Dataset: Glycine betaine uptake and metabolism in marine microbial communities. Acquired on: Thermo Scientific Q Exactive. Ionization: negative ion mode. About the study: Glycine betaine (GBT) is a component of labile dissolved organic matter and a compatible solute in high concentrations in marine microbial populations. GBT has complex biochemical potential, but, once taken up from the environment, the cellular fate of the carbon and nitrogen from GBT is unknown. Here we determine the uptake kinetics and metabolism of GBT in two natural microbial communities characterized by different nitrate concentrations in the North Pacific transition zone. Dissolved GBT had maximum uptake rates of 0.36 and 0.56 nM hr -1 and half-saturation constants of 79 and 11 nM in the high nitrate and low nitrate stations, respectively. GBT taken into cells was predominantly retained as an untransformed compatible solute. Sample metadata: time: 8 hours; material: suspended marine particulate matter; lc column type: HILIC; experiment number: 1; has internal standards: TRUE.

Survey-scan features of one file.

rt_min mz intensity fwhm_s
2.87 90.9701 1.5e5 22
2.88 61.0357 3.5e5 13
2.88 122.0345 2.4e5 6
2.88 188.9385 1.6e5 36
2.90 61.0019 5.5e5 6
2.90 228.9314 2.1e5 49
2.91 60.8694 7.2e5 7
2.91 149.0458 2.1e5 6
2.93 60.9814 8.6e5 4
2.93 87.0187 1.2e5 24
2.94 136.0504 8.0e5 8
2.94 144.0556 4.9e5 4
2.94 162.0663 4.3e5 7
2.94 65.9971 3.7e5 12
2.94 137.0345 3.2e5 17
2.94 172.0619 2.9e5 5
2.94 108.0190 2.9e5 11
2.94 74.0234 2.2e5 32
2.94 162.0775 2.1e5 6
2.94 216.0884 1.9e5 6
2.94 125.0344 1.7e5 11
2.94 152.0455 1.4e5 6
2.94 89.0231 1.2e5 12
2.96 114.9350 6.9e5 127
2.96 133.9905 2.9e5 13
2.96 162.9590 2.3e5 19
2.96 123.9008 1.2e5 9
2.97 138.0185 2.1e5 32
2.97 95.9789 1.7e5 76
2.97 128.0341 1.2e5 9
2.99 141.0003 1.9e5 39
2.99 311.1685 1.6e5 23
3.02 117.0186 1.2e5 8
3.02 146.0236 1.0e5 6
3.04 92.0241 9.7e5 4
3.04 171.0666 9.7e5 6
3.04 131.0351 9.6e5 6
3.04 130.0399 9.6e5 5
3.04 105.0445 9.1e5 4
3.04 133.0508 9.1e5 4
